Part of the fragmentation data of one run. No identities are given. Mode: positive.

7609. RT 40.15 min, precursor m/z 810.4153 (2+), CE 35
736.302 Th / 1.00
736.977 Th / 0.88
679.857 Th / 0.61
801.817 Th / 0.59
680.496 Th / 0.37
1164.390 Th / 0.36
666.117 Th / 0.25
722.623 Th / 0.24
787.864 Th / 0.19
1165.452 Th / 0.19
802.574 Th / 0.18
788.561 Th / 0.16
1221.435 Th / 0.16
1065.493 Th / 0.15

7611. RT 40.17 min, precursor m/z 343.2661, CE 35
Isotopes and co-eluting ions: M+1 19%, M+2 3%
325.172 Th / 1.00
326.280 Th / 0.10

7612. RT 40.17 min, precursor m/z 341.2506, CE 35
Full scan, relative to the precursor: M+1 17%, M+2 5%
323.252 Th / 1.00
324.304 Th / 0.12
247.258 Th / 0.04
135.142 Th / 0.04
121.111 Th / 0.03
149.166 Th / 0.03
161.108 Th / 0.02
217.056 Th / 0.02

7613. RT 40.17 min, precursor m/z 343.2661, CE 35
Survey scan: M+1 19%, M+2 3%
325.223 Th / 1.00
326.247 Th / 0.26
327.317 Th / 0.02
307.194 Th / 0.02

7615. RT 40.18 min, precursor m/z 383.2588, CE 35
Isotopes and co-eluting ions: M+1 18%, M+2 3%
365.266 Th / 1.00
364.302 Th / 0.36
314.969 Th / 0.04

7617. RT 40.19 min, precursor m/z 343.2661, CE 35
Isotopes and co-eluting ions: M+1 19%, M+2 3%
325.220 Th / 1.00
326.228 Th / 0.10
307.231 Th / 0.03

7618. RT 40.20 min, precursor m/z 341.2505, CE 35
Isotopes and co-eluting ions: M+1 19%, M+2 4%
323.192 Th / 1.00
324.236 Th / 0.13
247.293 Th / 0.05
121.111 Th / 0.03
305.195 Th / 0.03
161.172 Th / 0.02
147.064 Th / 0.02

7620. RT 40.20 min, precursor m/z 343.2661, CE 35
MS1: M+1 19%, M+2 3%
325.296 Th / 1.00
326.254 Th / 0.23
307.243 Th / 0.02

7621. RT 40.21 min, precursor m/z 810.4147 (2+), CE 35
736.402 Th / 1.00
737.018 Th / 0.66
801.881 Th / 0.54
679.792 Th / 0.53
680.477 Th / 0.44
1164.519 Th / 0.34
722.566 Th / 0.25
666.101 Th / 0.24
788.104 Th / 0.24
1165.443 Th / 0.19
1065.419 Th / 0.15
1221.620 Th / 0.15
802.599 Th / 0.13
793.129 Th / 0.09

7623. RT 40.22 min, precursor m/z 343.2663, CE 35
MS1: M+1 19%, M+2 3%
325.177 Th / 1.00
326.285 Th / 0.07

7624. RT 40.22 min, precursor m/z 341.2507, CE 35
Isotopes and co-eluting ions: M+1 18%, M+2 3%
323.226 Th / 1.00
324.252 Th / 0.10
247.143 Th / 0.05
135.178 Th / 0.05
121.155 Th / 0.03
147.020 Th / 0.02
305.322 Th / 0.02
161.157 Th / 0.02

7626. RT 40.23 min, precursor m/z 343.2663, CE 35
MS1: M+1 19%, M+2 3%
325.299 Th / 1.00
326.276 Th / 0.22
307.241 Th / 0.03
327.273 Th / 0.03

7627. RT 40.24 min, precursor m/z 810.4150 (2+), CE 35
736.571 Th / 1.00
801.787 Th / 0.39
679.793 Th / 0.31
680.486 Th / 0.26
1164.467 Th / 0.22
722.574 Th / 0.16
666.076 Th / 0.15
1165.485 Th / 0.12
1221.521 Th / 0.09
787.787 Th / 0.09
788.533 Th / 0.09
737.461 Th / 0.08
1065.382 Th / 0.08
802.480 Th / 0.07

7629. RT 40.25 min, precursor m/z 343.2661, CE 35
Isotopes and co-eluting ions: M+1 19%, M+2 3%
325.176 Th / 1.00
326.285 Th / 0.07

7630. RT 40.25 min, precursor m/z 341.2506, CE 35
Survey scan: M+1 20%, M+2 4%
323.230 Th / 1.00
324.224 Th / 0.15
247.246 Th / 0.05
121.115 Th / 0.03
149.169 Th / 0.03
305.252 Th / 0.03
217.137 Th / 0.02
147.080 Th / 0.02

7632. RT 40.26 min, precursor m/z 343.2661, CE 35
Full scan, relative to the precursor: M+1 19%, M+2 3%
325.220 Th / 1.00
326.222 Th / 0.24
307.252 Th / 0.02

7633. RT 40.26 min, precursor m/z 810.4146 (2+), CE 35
736.608 Th / 1.00
680.067 Th / 0.56
801.990 Th / 0.40
1164.437 Th / 0.20
788.094 Th / 0.15
722.672 Th / 0.15
1165.519 Th / 0.12
1221.550 Th / 0.09
665.885 Th / 0.08
1065.452 Th / 0.07
666.505 Th / 0.07
793.243 Th / 0.05
737.455 Th / 0.05
1066.446 Th / 0.05

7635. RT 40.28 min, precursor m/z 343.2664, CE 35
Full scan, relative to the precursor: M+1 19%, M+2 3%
325.259 Th / 1.00
326.319 Th / 0.07
307.359 Th / 0.02

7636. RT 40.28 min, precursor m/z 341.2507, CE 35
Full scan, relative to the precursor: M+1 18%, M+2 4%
323.257 Th / 1.00
324.269 Th / 0.13
135.123 Th / 0.05
247.273 Th / 0.04
305.264 Th / 0.03
161.096 Th / 0.03
149.130 Th / 0.02
245.231 Th / 0.02

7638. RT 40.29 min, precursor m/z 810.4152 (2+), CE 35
736.606 Th / 1.00
680.022 Th / 0.53
737.584 Th / 0.17
801.856 Th / 0.17
788.066 Th / 0.17
1164.392 Th / 0.16
722.497 Th / 0.11
666.123 Th / 0.11
1165.464 Th / 0.10
1065.430 Th / 0.10
680.947 Th / 0.09
1221.445 Th / 0.08
793.597 Th / 0.08
1222.517 Th / 0.05

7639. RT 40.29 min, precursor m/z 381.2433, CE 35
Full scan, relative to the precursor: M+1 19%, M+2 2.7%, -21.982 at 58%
363.235 Th / 1.00
313.082 Th / 0.23
312.209 Th / 0.12
371.288 Th / 0.03

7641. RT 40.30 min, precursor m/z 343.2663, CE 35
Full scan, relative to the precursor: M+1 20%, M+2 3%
325.279 Th / 1.00
326.345 Th / 0.07
307.217 Th / 0.03

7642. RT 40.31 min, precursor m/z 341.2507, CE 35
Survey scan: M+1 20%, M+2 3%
323.236 Th / 1.00
324.263 Th / 0.14
247.250 Th / 0.05
135.098 Th / 0.04
121.136 Th / 0.03
305.132 Th / 0.02
109.041 Th / 0.02
161.123 Th / 0.02
217.201 Th / 0.02

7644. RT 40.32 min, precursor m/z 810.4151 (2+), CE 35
736.368 Th / 1.00
737.046 Th / 0.86
680.050 Th / 0.80
1164.533 Th / 0.32
788.086 Th / 0.24
801.707 Th / 0.22
722.642 Th / 0.22
1165.526 Th / 0.20
681.006 Th / 0.16
666.597 Th / 0.14
1065.445 Th / 0.14
1221.490 Th / 0.12
665.864 Th / 0.11
737.992 Th / 0.10

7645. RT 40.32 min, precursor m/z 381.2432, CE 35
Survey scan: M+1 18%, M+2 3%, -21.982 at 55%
363.215 Th / 1.00
312.957 Th / 0.20
312.157 Th / 0.12

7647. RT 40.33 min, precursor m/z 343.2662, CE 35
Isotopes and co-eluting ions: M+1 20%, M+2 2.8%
325.264 Th / 1.00
326.242 Th / 0.04
307.196 Th / 0.03

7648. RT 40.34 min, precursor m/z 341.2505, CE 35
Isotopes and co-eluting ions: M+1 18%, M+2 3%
323.233 Th / 1.00
324.279 Th / 0.13
247.271 Th / 0.05
135.129 Th / 0.05
121.065 Th / 0.03
305.236 Th / 0.02
161.041 Th / 0.02
149.113 Th / 0.02
147.090 Th / 0.02
231.221 Th / 0.02

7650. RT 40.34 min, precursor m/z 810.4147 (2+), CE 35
736.596 Th / 1.00
680.534 Th / 0.30
679.807 Th / 0.26
737.556 Th / 0.22
1164.442 Th / 0.19
788.126 Th / 0.16
666.115 Th / 0.15
722.654 Th / 0.13
802.021 Th / 0.13
1165.420 Th / 0.11
1221.477 Th / 0.08
1065.512 Th / 0.07
1222.486 Th / 0.06
793.539 Th / 0.06

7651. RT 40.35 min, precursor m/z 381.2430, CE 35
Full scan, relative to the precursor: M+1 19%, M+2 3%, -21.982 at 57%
363.236 Th / 1.00
313.006 Th / 0.24
312.020 Th / 0.11

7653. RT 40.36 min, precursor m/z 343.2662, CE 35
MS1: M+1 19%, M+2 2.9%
325.292 Th / 1.00
326.368 Th / 0.07
307.236 Th / 0.03

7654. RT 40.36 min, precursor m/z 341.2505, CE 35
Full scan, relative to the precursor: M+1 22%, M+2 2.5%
323.270 Th / 1.00
324.265 Th / 0.12
135.099 Th / 0.05
121.161 Th / 0.04
149.188 Th / 0.02
217.137 Th / 0.02
161.076 Th / 0.02
245.193 Th / 0.02

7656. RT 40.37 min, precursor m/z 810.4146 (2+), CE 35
737.078 Th / 1.00
736.310 Th / 0.88
680.528 Th / 0.51
679.812 Th / 0.40
1164.490 Th / 0.30
788.047 Th / 0.24
666.070 Th / 0.23
801.787 Th / 0.22
1165.522 Th / 0.18
723.148 Th / 0.14
1065.468 Th / 0.13
1221.457 Th / 0.11
722.337 Th / 0.08
1066.471 Th / 0.08

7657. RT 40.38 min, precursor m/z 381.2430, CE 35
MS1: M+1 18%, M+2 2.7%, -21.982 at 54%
363.204 Th / 1.00
313.088 Th / 0.22
312.162 Th / 0.07

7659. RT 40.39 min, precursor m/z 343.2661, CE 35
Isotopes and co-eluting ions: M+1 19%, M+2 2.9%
325.308 Th / 1.00
326.271 Th / 0.07
307.270 Th / 0.04

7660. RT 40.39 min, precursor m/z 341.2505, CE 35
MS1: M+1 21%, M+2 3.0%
323.265 Th / 1.00
324.259 Th / 0.15
247.161 Th / 0.05
135.131 Th / 0.04
121.163 Th / 0.03
305.266 Th / 0.02
147.098 Th / 0.02
217.118 Th / 0.02
161.108 Th / 0.02
231.274 Th / 0.02

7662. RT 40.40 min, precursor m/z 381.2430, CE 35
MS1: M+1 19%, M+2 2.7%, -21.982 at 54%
311.965 Th / 1.00
363.259 Th / 0.44
312.977 Th / 0.14
364.393 Th / 0.11
313.999 Th / 0.08
362.149 Th / 0.02

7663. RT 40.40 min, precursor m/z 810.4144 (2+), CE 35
736.609 Th / 1.00
801.796 Th / 0.37
679.839 Th / 0.33
1164.457 Th / 0.22
680.491 Th / 0.21
722.641 Th / 0.15
666.029 Th / 0.15
1165.555 Th / 0.10
802.571 Th / 0.10
1221.434 Th / 0.10
788.634 Th / 0.09
787.826 Th / 0.08
1065.403 Th / 0.08
1222.564 Th / 0.07

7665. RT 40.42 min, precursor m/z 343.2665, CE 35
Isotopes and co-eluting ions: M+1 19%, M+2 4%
325.256 Th / 1.00
324.248 Th / 0.21
326.265 Th / 0.07
307.093 Th / 0.04

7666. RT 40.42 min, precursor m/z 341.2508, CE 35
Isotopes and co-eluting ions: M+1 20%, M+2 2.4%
323.256 Th / 1.00
324.254 Th / 0.12
247.242 Th / 0.05
121.163 Th / 0.03
305.220 Th / 0.03
217.118 Th / 0.02
161.067 Th / 0.02
147.071 Th / 0.02
231.159 Th / 0.02

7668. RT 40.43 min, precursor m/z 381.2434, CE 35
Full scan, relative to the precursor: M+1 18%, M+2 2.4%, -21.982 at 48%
312.015 Th / 1.00
363.289 Th / 0.41
313.055 Th / 0.11
364.289 Th / 0.09
314.045 Th / 0.07
362.250 Th / 0.03

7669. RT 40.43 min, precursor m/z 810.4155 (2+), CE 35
736.558 Th / 1.00
801.823 Th / 0.36
679.856 Th / 0.34
1164.484 Th / 0.22
680.504 Th / 0.21
666.132 Th / 0.20
788.085 Th / 0.17
1165.475 Th / 0.13
1221.490 Th / 0.10
1065.412 Th / 0.10
722.336 Th / 0.08
802.448 Th / 0.08
722.945 Th / 0.07
1222.548 Th / 0.07

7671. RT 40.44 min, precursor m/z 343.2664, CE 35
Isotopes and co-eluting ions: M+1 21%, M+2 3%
325.267 Th / 1.00
326.255 Th / 0.06
307.266 Th / 0.05
247.271 Th / 0.02

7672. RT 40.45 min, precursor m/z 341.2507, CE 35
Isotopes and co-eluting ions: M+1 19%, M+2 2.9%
323.235 Th / 1.00
324.307 Th / 0.13
121.104 Th / 0.03
149.198 Th / 0.03
305.128 Th / 0.02
231.130 Th / 0.02
161.208 Th / 0.02

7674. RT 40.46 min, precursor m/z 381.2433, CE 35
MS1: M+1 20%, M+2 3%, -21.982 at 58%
311.940 Th / 1.00
363.185 Th / 0.43
312.981 Th / 0.14
364.246 Th / 0.10
314.074 Th / 0.08

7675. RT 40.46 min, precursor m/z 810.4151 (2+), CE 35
736.361 Th / 1.00
737.023 Th / 0.82
679.854 Th / 0.59
801.828 Th / 0.58
680.555 Th / 0.41
1164.478 Th / 0.39
666.088 Th / 0.23
1165.550 Th / 0.18
788.456 Th / 0.17
802.485 Th / 0.16
1221.502 Th / 0.15
1065.375 Th / 0.15
787.832 Th / 0.13
723.066 Th / 0.13

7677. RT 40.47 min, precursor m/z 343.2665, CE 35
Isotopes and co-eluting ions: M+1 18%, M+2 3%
325.256 Th / 1.00
326.343 Th / 0.11
307.249 Th / 0.05
247.270 Th / 0.02

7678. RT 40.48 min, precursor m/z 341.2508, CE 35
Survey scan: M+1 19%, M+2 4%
323.261 Th / 1.00
324.286 Th / 0.12
135.133 Th / 0.04
121.093 Th / 0.03
149.149 Th / 0.03
305.262 Th / 0.02
217.050 Th / 0.02
147.140 Th / 0.02
109.083 Th / 0.02

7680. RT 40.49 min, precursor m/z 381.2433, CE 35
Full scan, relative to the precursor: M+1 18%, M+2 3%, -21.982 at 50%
311.968 Th / 1.00
363.227 Th / 0.42
312.938 Th / 0.13
364.312 Th / 0.09
313.976 Th / 0.08

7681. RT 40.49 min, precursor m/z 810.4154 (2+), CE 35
736.725 Th / 1.00
680.037 Th / 0.53
801.796 Th / 0.39
1164.438 Th / 0.23
788.120 Th / 0.20
666.068 Th / 0.17
1165.527 Th / 0.15
722.608 Th / 0.14
1065.445 Th / 0.12
1221.503 Th / 0.10
802.503 Th / 0.10
793.151 Th / 0.08
736.098 Th / 0.08
1222.467 Th / 0.07

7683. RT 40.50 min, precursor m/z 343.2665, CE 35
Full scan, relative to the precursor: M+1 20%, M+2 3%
325.287 Th / 1.00
326.334 Th / 0.05
307.296 Th / 0.05

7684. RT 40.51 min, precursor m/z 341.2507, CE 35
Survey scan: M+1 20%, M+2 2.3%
323.246 Th / 1.00
324.265 Th / 0.15
247.160 Th / 0.05
135.161 Th / 0.05
149.131 Th / 0.03
121.070 Th / 0.03
305.281 Th / 0.03
147.107 Th / 0.02
231.049 Th / 0.02
161.125 Th / 0.02

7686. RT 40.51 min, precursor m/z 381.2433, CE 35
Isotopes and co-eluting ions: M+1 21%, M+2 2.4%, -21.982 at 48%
311.916 Th / 1.00
363.180 Th / 0.44
312.974 Th / 0.12
364.369 Th / 0.11
314.051 Th / 0.08

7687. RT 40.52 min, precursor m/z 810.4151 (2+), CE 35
736.380 Th / 1.00
680.072 Th / 0.85
737.018 Th / 0.70
801.777 Th / 0.52
1164.540 Th / 0.29
788.109 Th / 0.26
722.715 Th / 0.25
666.100 Th / 0.23
802.471 Th / 0.16
1165.523 Th / 0.16
1065.410 Th / 0.14
1221.537 Th / 0.13
793.122 Th / 0.08
1222.530 Th / 0.08

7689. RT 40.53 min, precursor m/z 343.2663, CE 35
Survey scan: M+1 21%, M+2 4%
325.259 Th / 1.00
324.232 Th / 0.28
326.352 Th / 0.06
307.232 Th / 0.05

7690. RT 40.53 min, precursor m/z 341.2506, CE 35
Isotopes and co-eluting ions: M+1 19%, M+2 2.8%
323.245 Th / 1.00
324.233 Th / 0.13
247.160 Th / 0.06
135.092 Th / 0.04
121.069 Th / 0.03
305.220 Th / 0.03
149.136 Th / 0.03
147.079 Th / 0.02

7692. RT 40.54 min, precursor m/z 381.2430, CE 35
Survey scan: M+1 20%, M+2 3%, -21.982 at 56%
311.969 Th / 1.00
363.234 Th / 0.46
312.966 Th / 0.14
364.335 Th / 0.11
313.975 Th / 0.08

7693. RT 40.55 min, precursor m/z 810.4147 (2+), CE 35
736.377 Th / 1.00
680.124 Th / 0.94
737.000 Th / 0.76
801.739 Th / 0.58
1164.445 Th / 0.40
666.068 Th / 0.27
802.480 Th / 0.24
788.044 Th / 0.21
722.526 Th / 0.21
1165.529 Th / 0.18
1065.436 Th / 0.14
1221.449 Th / 0.13
793.702 Th / 0.09
1222.419 Th / 0.08

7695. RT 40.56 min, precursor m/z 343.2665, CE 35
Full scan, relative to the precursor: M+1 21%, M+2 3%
325.220 Th / 1.00
324.251 Th / 0.30
326.246 Th / 0.07
307.225 Th / 0.05

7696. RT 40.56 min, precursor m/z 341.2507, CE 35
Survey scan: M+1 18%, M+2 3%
323.260 Th / 1.00
324.228 Th / 0.13
135.166 Th / 0.04
147.050 Th / 0.03
305.247 Th / 0.02
149.188 Th / 0.02
245.200 Th / 0.02
109.058 Th / 0.02
161.071 Th / 0.02
217.178 Th / 0.02
231.165 Th / 0.02

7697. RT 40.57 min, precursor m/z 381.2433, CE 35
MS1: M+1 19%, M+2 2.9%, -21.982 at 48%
311.990 Th / 1.00
363.223 Th / 0.45
364.220 Th / 0.12
313.039 Th / 0.11
313.957 Th / 0.08

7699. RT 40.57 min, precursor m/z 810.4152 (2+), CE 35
736.363 Th / 1.00
736.994 Th / 0.75
801.842 Th / 0.68
679.827 Th / 0.54
680.442 Th / 0.47
1164.477 Th / 0.39
666.051 Th / 0.27
788.091 Th / 0.25
722.583 Th / 0.24
1165.517 Th / 0.21
1221.454 Th / 0.18
1065.458 Th / 0.15
802.576 Th / 0.15
1222.501 Th / 0.11

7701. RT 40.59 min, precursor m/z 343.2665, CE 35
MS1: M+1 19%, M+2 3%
325.247 Th / 1.00
307.364 Th / 0.07
326.280 Th / 0.06
247.258 Th / 0.02

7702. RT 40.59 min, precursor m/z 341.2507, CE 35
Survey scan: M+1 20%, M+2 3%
323.275 Th / 1.00
324.305 Th / 0.11
247.225 Th / 0.05
135.114 Th / 0.03
121.121 Th / 0.03
305.288 Th / 0.02
149.141 Th / 0.02

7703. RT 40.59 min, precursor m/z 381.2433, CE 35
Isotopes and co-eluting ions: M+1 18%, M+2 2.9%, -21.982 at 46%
311.943 Th / 1.00
363.260 Th / 0.45
313.034 Th / 0.12
364.379 Th / 0.10
313.977 Th / 0.08

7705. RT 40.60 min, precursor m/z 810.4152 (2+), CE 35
736.327 Th / 1.00
736.950 Th / 0.99
801.929 Th / 0.77
679.869 Th / 0.72
680.516 Th / 0.43
1164.541 Th / 0.37
666.117 Th / 0.29
788.060 Th / 0.26
722.587 Th / 0.23
1165.472 Th / 0.18
1221.531 Th / 0.18
1065.440 Th / 0.16
1066.490 Th / 0.09
1222.561 Th / 0.08

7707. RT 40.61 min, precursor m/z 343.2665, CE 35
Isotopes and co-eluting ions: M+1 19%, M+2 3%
325.296 Th / 1.00
326.230 Th / 0.10
307.249 Th / 0.05

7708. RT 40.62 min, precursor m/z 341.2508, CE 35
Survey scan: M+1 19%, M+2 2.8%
323.307 Th / 1.00
324.267 Th / 0.13
322.670 Th / 0.08
247.272 Th / 0.05
135.104 Th / 0.04
305.230 Th / 0.03
217.206 Th / 0.02
109.106 Th / 0.02
147.043 Th / 0.02
161.121 Th / 0.02

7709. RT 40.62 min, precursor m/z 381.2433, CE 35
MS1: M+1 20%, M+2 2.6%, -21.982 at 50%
311.924 Th / 1.00
363.191 Th / 0.45
312.965 Th / 0.15
364.234 Th / 0.12
314.027 Th / 0.09

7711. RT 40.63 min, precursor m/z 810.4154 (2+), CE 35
736.345 Th / 1.00
737.023 Th / 0.79
801.831 Th / 0.57
680.496 Th / 0.53
679.804 Th / 0.49
1164.420 Th / 0.38
788.095 Th / 0.28
1165.519 Th / 0.20
802.536 Th / 0.18
1221.455 Th / 0.16
722.370 Th / 0.16
1065.399 Th / 0.16
665.785 Th / 0.15
666.498 Th / 0.14

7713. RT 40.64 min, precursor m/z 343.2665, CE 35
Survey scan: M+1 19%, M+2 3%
325.284 Th / 1.00
326.238 Th / 0.09
307.244 Th / 0.07
247.279 Th / 0.02

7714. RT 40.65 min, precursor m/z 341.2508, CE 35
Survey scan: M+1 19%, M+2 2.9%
323.301 Th / 1.00
324.310 Th / 0.13
322.670 Th / 0.09
247.202 Th / 0.06
135.086 Th / 0.05
121.144 Th / 0.04
305.285 Th / 0.03
147.006 Th / 0.02
231.230 Th / 0.02
161.038 Th / 0.02

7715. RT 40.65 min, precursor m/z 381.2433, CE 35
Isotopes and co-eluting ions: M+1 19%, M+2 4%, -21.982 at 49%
311.986 Th / 1.00
363.181 Th / 0.47
312.980 Th / 0.14
364.332 Th / 0.10
311.370 Th / 0.09
314.069 Th / 0.08

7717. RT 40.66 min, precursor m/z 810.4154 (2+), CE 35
736.388 Th / 1.00
680.050 Th / 0.81
736.992 Th / 0.72
801.862 Th / 0.58
1164.490 Th / 0.33
788.029 Th / 0.24
666.021 Th / 0.22
1165.484 Th / 0.17
802.603 Th / 0.17
1065.419 Th / 0.15
722.356 Th / 0.14
1221.474 Th / 0.14
723.152 Th / 0.11
680.918 Th / 0.10

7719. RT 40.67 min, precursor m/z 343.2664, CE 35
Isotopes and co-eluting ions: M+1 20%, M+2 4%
325.282 Th / 1.00
324.385 Th / 0.41
326.271 Th / 0.09
307.244 Th / 0.07
247.219 Th / 0.03

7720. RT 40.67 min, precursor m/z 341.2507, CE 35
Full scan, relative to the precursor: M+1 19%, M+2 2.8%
323.207 Th / 1.00
324.271 Th / 0.15
247.172 Th / 0.05
135.179 Th / 0.04
121.023 Th / 0.03
161.002 Th / 0.02
305.271 Th / 0.02
147.087 Th / 0.02

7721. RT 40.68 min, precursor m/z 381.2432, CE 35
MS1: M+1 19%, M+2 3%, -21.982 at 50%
311.979 Th / 1.00
363.211 Th / 0.48
312.994 Th / 0.13
364.205 Th / 0.11
314.039 Th / 0.09

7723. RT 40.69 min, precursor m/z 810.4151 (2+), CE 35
736.598 Th / 1.00
680.036 Th / 0.52
802.061 Th / 0.38
1164.516 Th / 0.21
788.062 Th / 0.16
666.062 Th / 0.15
722.610 Th / 0.14
1165.519 Th / 0.11
1221.537 Th / 0.09
737.480 Th / 0.08
1065.444 Th / 0.07
680.910 Th / 0.06
1222.588 Th / 0.05
801.390 Th / 0.05

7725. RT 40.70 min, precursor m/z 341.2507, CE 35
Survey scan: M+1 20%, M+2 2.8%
323.235 Th / 1.00
324.298 Th / 0.13
247.177 Th / 0.05
135.078 Th / 0.05
121.043 Th / 0.04
305.360 Th / 0.03
161.111 Th / 0.02

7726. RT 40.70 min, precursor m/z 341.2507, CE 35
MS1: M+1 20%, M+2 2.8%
325.235 Th / 1.00
324.250 Th / 0.32
307.335 Th / 0.06
326.289 Th / 0.03

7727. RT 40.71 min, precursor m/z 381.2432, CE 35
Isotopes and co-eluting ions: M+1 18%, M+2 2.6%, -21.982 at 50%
311.966 Th / 1.00
363.312 Th / 0.50
364.331 Th / 0.13
314.014 Th / 0.11
312.946 Th / 0.10
362.398 Th / 0.04

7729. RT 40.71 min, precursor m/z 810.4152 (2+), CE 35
736.654 Th / 1.00
801.970 Th / 0.40
679.803 Th / 0.28
680.459 Th / 0.25
1164.471 Th / 0.21
788.121 Th / 0.13
722.587 Th / 0.13
1165.514 Th / 0.10
1065.477 Th / 0.08
666.472 Th / 0.08
1221.639 Th / 0.07
793.445 Th / 0.07
665.787 Th / 0.07
994.528 Th / 0.05

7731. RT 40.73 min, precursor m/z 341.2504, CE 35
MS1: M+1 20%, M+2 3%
323.260 Th / 1.00
324.303 Th / 0.11
247.189 Th / 0.05
121.143 Th / 0.04
135.102 Th / 0.03
305.145 Th / 0.03
147.010 Th / 0.02

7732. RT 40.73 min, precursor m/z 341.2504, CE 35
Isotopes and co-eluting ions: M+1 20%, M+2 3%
325.267 Th / 1.00
307.229 Th / 0.08
326.283 Th / 0.07
247.250 Th / 0.03

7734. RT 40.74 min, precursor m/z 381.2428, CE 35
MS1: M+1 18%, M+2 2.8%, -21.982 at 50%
311.908 Th / 1.00
363.204 Th / 0.49
312.963 Th / 0.14
364.204 Th / 0.12
314.048 Th / 0.07

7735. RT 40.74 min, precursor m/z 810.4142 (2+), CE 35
736.616 Th / 1.00
680.079 Th / 0.54
802.220 Th / 0.34
1164.476 Th / 0.21
788.105 Th / 0.17
722.632 Th / 0.14
801.531 Th / 0.12
666.068 Th / 0.12
1165.428 Th / 0.11
737.460 Th / 0.09
1065.460 Th / 0.08
1221.466 Th / 0.08
680.881 Th / 0.06
793.535 Th / 0.06

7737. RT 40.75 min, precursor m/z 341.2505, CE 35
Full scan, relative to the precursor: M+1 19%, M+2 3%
323.227 Th / 1.00
324.322 Th / 0.15
135.050 Th / 0.04
121.070 Th / 0.03
217.168 Th / 0.02
161.130 Th / 0.02
305.307 Th / 0.02

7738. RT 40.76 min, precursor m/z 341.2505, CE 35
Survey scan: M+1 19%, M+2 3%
325.250 Th / 1.00
324.321 Th / 0.39
307.257 Th / 0.07
326.353 Th / 0.05
247.273 Th / 0.02

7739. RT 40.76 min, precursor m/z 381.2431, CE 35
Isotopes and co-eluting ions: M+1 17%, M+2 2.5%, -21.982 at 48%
311.963 Th / 1.00
363.219 Th / 0.43
312.924 Th / 0.12
364.217 Th / 0.12
314.046 Th / 0.08

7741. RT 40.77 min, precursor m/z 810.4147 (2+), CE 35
680.082 Th / 1.00
737.006 Th / 0.93
736.298 Th / 0.86
801.759 Th / 0.58
1164.451 Th / 0.34
722.612 Th / 0.29
666.070 Th / 0.28
1165.483 Th / 0.20
802.417 Th / 0.19
788.439 Th / 0.16
1221.473 Th / 0.16
1065.477 Th / 0.12
787.793 Th / 0.11
994.426 Th / 0.09

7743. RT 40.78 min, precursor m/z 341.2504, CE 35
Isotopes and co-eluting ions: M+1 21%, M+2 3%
323.189 Th / 1.00
324.228 Th / 0.15
247.220 Th / 0.06
135.163 Th / 0.04
121.135 Th / 0.04
161.088 Th / 0.03
149.156 Th / 0.03
231.225 Th / 0.02
305.218 Th / 0.02
245.309 Th / 0.02

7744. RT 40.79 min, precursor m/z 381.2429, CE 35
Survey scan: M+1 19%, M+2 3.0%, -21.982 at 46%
311.910 Th / 1.00
363.231 Th / 0.46
312.977 Th / 0.14
364.286 Th / 0.11
314.061 Th / 0.09

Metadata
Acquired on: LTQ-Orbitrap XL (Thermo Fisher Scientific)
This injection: a blank or control run
Data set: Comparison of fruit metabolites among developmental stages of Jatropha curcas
